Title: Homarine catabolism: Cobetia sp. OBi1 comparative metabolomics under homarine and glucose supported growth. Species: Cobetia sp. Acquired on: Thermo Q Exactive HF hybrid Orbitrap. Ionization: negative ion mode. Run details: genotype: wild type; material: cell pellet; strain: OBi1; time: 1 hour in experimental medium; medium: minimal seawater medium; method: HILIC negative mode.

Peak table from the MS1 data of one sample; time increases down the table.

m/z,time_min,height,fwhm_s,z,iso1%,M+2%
314.905,8.85,1.8e5,35,-,-,-
329.923,8.85,1.4e5,37,-,-,-
311.912,8.85,9.6e4,29,-,-,-
390.886,8.85,5.4e4,33,-,-,-
161.012,8.85,4.7e4,13,-,-,-
315.905,8.85,2.8e4,19,-,-,-
313.909,8.87,9.8e4,28,-,-,-
287.912,8.87,7.7e4,47,-,-,-
259.921,8.87,4.2e4,38,-,-,-
152.883,8.87,3.7e4,36,-,-,-
164.839,8.87,3.3e4,42,-,-,-
178.054,8.87,3.2e4,31,-,-,-
258.921,8.88,2.3e5,38,-,-,-
276.932,8.88,1.2e5,36,-,-,-
130.888,8.88,1.1e5,39,-,-,-
61.017,8.88,9.9e4,12,-,-,-
364.889,8.88,5.2e4,40,-,-,-
289.909,8.88,4.0e4,18,-,-,-
195.811,8.88,3.4e4,26,-,-,-
152.995,8.88,3.2e4,9,-,-,-
97.019,8.88,2.8e4,20,-,-,-
116.003,8.90,4.8e4,18,-,-,-
260.918,8.90,3.5e4,31,-,-,-
249.056,8.90,2.6e4,12,-,-,-
66.009,8.92,7.3e4,7,-,-,-
115.014,8.92,3.5e4,66,-,-,-
197.022,8.92,3.5e4,20,-,-,-
107.037,8.92,3.0e4,9,-,-,-
96.951,8.93,6.1e4,14,-,-,-
251.077,8.97,1.2e5,14,-,-,-
249.098,8.97,1.1e5,15,-,-,-
257.925,8.97,5.6e4,40,-,-,-
210.938,8.98,3.8e4,4,-,-,-
132.885,9.00,5.8e4,40,-,-,-
275.935,9.00,3.9e4,32,-,-,-
187.037,9.00,3.4e4,16,-,-,-
131.956,9.02,5.7e4,19,-,-,-
211.277,9.02,3.1e4,20,-,-,-
251.945,9.02,2.7e4,15,-,-,-
210.059,9.04,1.3e5,15,-,-,-
93.019,9.04,8.7e4,11,-,-,-
474.173,9.05,2.3e5,11,1,23,-
96.921,9.05,1.3e5,4,-,-,-
114.055,9.05,1.3e5,14,-,-,-
130.995,9.05,1.1e5,17,-,-,-
121.099,9.05,5.3e4,15,-,-,-
122.035,9.05,4.5e4,6,-,-,-
212.018,9.05,3.5e4,27,-,-,-
149.046,9.05,2.8e4,15,-,-,-
128.891,9.07,1.2e5,38,-,-,-
187.097,9.07,1.2e5,15,-,-,-
163.062,9.07,1.0e5,6,-,-,-
216.087,9.07,1.0e5,15,-,-,-
121.051,9.07,9.0e4,8,-,-,-
414.088,9.07,8.5e4,14,-,-,-
386.103,9.07,7.1e4,20,-,-,-
99.019,9.07,5.9e4,31,-,-,-
254.939,9.07,3.8e4,39,-,-,-
61.027,9.07,3.8e4,30,-,-,-
144.056,9.07,3.6e4,6,-,-,-
162.982,9.07,3.4e4,27,-,-,-
177.078,9.07,3.1e4,8,-,-,-
67.029,9.07,2.8e4,9,-,-,-
233.924,9.08,5.8e4,40,-,-,-
335.902,9.08,2.9e4,39,-,-,-
105.018,9.10,1.9e5,18,-,-,-
61.002,9.10,1.2e5,7,-,-,-
82.971,9.12,1.4e5,24,-,-,-
601.153,9.12,3.7e4,10,-,-,-
118.000,9.12,3.4e4,38,-,-,-
406.902,9.12,3.0e4,22,-,-,-
110.925,9.12,3.0e4,19,-,-,-
173.046,9.12,2.8e4,18,-,-,-
177.040,9.12,2.7e4,9,-,-,-
96.921,9.13,1.4e5,7,-,-,-
96.987,9.13,6.4e4,20,-,-,-
61.036,9.13,3.3e4,23,-,-,-
287.070,9.15,1.8e5,13,-,-,-
323.046,9.15,1.7e5,16,-,-,-
150.041,9.15,9.5e4,15,-,-,-
292.892,9.15,2.8e4,10,-,-,-
412.091,9.16,1.1e5,18,-,-,-
677.287,9.16,6.7e4,18,-,-,-
325.043,9.16,6.0e4,15,-,-,-
641.310,9.16,3.8e4,14,-,-,-
180.066,9.18,1.2e5,18,-,-,-
214.081,9.18,8.4e4,9,-,-,-
93.019,9.18,6.4e4,5,-,-,-
194.803,9.18,5.0e4,66,-,-,-
290.906,9.18,3.4e4,24,-,-,-
197.957,9.18,2.9e4,23,-,-,-
116.003,9.20,5.6e4,10,-,-,-
96.019,9.20,2.7e4,11,-,-,-
82.040,9.21,8.1e4,18,-,-,-
159.067,9.21,7.1e4,4,-,-,-
172.062,9.21,3.9e4,7,-,-,-
80.024,9.21,3.4e4,15,-,-,-
146.071,9.21,3.2e4,6,-,-,-
120.019,9.21,2.7e4,15,-,-,-
321.062,9.23,7.6e4,17,-,-,-
198.078,9.23,3.9e4,11,-,-,-
679.283,9.23,3.5e4,14,-,-,-
185.010,9.24,3.5e4,17,-,-,-
182.002,9.24,3.0e4,10,-,-,-
216.042,9.24,2.8e4,14,-,-,-
197.807,9.24,2.7e4,6,-,-,-
319.241,9.26,2.9e4,12,-,-,-
204.087,9.27,1.3e5,16,-,-,-
96.722,9.27,3.5e4,29,-,-,-
104.024,9.27,2.9e4,8,-,-,-
119.024,9.27,2.8e4,16,-,-,-
196.065,9.29,1.1e5,64,-,-,-
116.003,9.29,4.7e4,17,-,-,-
93.020,9.29,4.5e4,23,-,-,-
268.902,9.29,4.2e4,30,-,-,-
455.098,9.29,3.3e4,15,-,-,-
96.921,9.32,1.4e5,8,-,-,-
67.029,9.32,3.2e4,17,-,-,-
69.008,9.33,5.4e4,34,-,-,-
167.057,9.33,4.0e4,12,-,-,-
227.109,9.33,3.3e4,16,-,-,-
250.049,9.35,1.5e5,50,-,-,-
97.217,9.35,4.6e4,44,-,-,-
171.029,9.35,4.0e4,17,-,-,-
143.070,9.36,1.7e5,4,-,-,-
108.901,9.36,1.1e5,71,-,-,-
115.087,9.36,6.9e4,15,-,-,-
249.062,9.38,9.2e4,15,-,-,-
96.986,9.38,8.6e4,54,-,-,-
65.013,9.39,1.5e5,4,-,-,-
61.001,9.39,1.3e5,12,-,-,-
148.051,9.39,1.2e5,12,-,-,-
66.009,9.39,9.2e4,4,-,-,-
93.008,9.39,7.6e4,15,-,-,-
65.997,9.39,6.1e4,6,-,-,-
201.022,9.39,5.3e4,14,-,-,-
138.066,9.39,4.4e4,17,-,-,-
63.991,9.41,8.7e4,47,-,-,-
227.104,9.41,5.4e4,27,-,-,-
98.984,9.41,3.7e4,62,-,-,-
255.021,9.41,3.5e4,6,-,-,-
348.870,9.41,3.3e4,22,-,-,-
96.921,9.42,1.4e5,5,-,-,-
110.898,9.42,7.6e4,56,-,-,-
249.055,9.42,5.3e4,49,-,-,-
291.210,9.42,3.2e4,19,-,-,-
252.081,9.42,3.2e4,13,-,-,-
129.038,9.42,3.1e4,45,-,-,-
152.883,9.42,2.7e4,11,-,-,-
130.040,9.44,2.0e5,4,-,-,-
131.035,9.44,1.7e5,12,-,-,-
157.051,9.44,1.4e5,4,-,-,-
133.051,9.44,1.4e5,6,-,-,-
186.078,9.44,1.1e5,11,-,-,-
147.067,9.44,8.2e4,8,-,-,-
116.024,9.44,6.6e4,10,-,-,-
172.062,9.44,6.0e4,8,-,-,-
247.061,9.44,5.2e4,24,-,-,-
217.036,9.44,5.1e4,24,-,-,-
141.501,9.44,4.9e4,17,-,-,-
183.999,9.44,4.0e4,17,-,-,-
175.072,9.44,3.5e4,17,-,-,-
117.066,9.45,2.0e5,16,-,-,-
136.051,9.45,1.0e5,19,-,-,-
257.939,9.45,9.2e4,33,-,-,-
160.074,9.45,6.7e4,17,-,-,-
135.029,9.45,2.9e4,15,-,-,-
259.936,9.45,2.9e4,16,-,-,-
285.038,9.47,5.5e4,14,-,-,-
180.037,9.47,4.8e4,15,-,-,-
520.074,9.47,3.8e4,17,-,-,-
99.055,9.47,3.8e4,11,-,-,-
217.014,9.48,2.2e5,15,-,-,-
112.985,9.48,2.1e5,70,-,-,-
178.040,9.48,9.8e4,13,-,-,-
96.951,9.48,9.1e4,26,-,-,-
118.000,9.48,3.9e4,18,-,-,-
199.025,9.50,1.5e5,11,-,-,-
100.970,9.50,1.5e5,62,-,-,-
198.078,9.50,4.6e4,9,-,-,-
107.037,9.50,4.2e4,15,-,-,-
119.024,9.50,3.9e4,7,-,-,-
162.067,9.50,3.9e4,10,-,-,-
200.931,9.50,3.2e4,15,-,-,-
121.040,9.50,3.1e4,11,-,-,-
196.801,9.50,2.9e4,17,-,-,-
103.998,9.51,8.4e4,23,-,-,-
141.096,9.51,7.7e4,15,-,-,-
204.062,9.51,5.5e4,15,-,-,-
123.008,9.51,4.0e4,36,-,-,-
361.091,9.51,4.0e4,11,-,-,-
319.241,9.51,3.5e4,21,-,-,-
99.925,9.51,2.9e4,67,-,-,-
520.055,9.51,2.8e4,11,-,-,-
96.921,9.53,1.5e5,7,-,-,-
118.040,9.53,1.2e5,6,-,-,-
90.009,9.53,1.1e5,14,-,-,-
356.983,9.53,7.0e4,12,-,-,-
140.633,9.53,5.1e4,8,-,-,-
96.722,9.53,4.6e4,17,-,-,-
